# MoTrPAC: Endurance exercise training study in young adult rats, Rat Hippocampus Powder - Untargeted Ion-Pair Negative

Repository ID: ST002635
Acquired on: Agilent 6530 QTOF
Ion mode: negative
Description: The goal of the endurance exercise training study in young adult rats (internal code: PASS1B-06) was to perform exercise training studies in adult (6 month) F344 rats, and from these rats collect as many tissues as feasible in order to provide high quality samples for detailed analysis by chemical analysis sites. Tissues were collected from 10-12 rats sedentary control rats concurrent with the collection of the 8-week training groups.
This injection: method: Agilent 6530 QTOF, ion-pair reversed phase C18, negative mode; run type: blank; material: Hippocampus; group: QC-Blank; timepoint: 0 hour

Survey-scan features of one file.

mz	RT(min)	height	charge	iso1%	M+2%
586.023	13.23	9.7e2	-	-	-
957.073	13.23	7.9e2	-	-	-
935.035	13.23	7.6e2	-	-	-
833.053	13.24	1.8e3	-	-	-
543.032	13.24	1.5e3	-	-	-
672.042	13.24	1.3e3	-	-	-
662.029	13.24	1.3e3	-	-	-
491.017	13.24	1.1e3	-	-	-
534.027	13.24	9.6e2	-	-	-
828.071	13.24	8.6e2	-	-	-
471.011	13.24	8.0e2	-	-	-
865.043	13.26	1.5e3	-	-	-
584.039	13.26	1.3e3	-	-	-
873.052	13.26	1.3e3	-	-	-
790.034	13.26	1.1e3	-	-	-
580.027	13.26	1.0e3	-	-	-
850.036	13.26	8.0e2	-	-	-
798.043	13.26	7.6e2	-	-	-
527.017	13.28	1.4e3	-	-	-
929.054	13.28	1.4e3	-	-	-
676.046	13.28	1.3e3	-	-	-
714.038	13.28	1.1e3	-	-	-
63.993	13.28	1.1e3	-	-	-
766.046	13.28	8.9e2	-	-	-
819.046	13.29	1.8e3	-	-	-
664.033	13.29	1.6e3	-	-	-
255.233	13.29	1.5e3	-	-	-
564.028	13.29	1.1e3	-	-	-
624.031	13.29	1.0e3	-	-	-
967.044	13.29	9.3e2	-	-	-
853.051	13.31	2.0e3	-	-	-
561.030	13.31	2.0e3	1	47	-
531.024	13.31	1.9e3	-	-	-
678.028	13.31	1.8e3	-	-	-
885.050	13.31	1.7e3	-	-	-
642.034	13.31	1.6e3	-	-	-
830.042	13.31	1.6e3	-	-	-
887.051	13.31	1.5e3	-	-	-
513.994	13.31	1.5e3	-	-	-
895.055	13.31	1.5e3	-	-	-
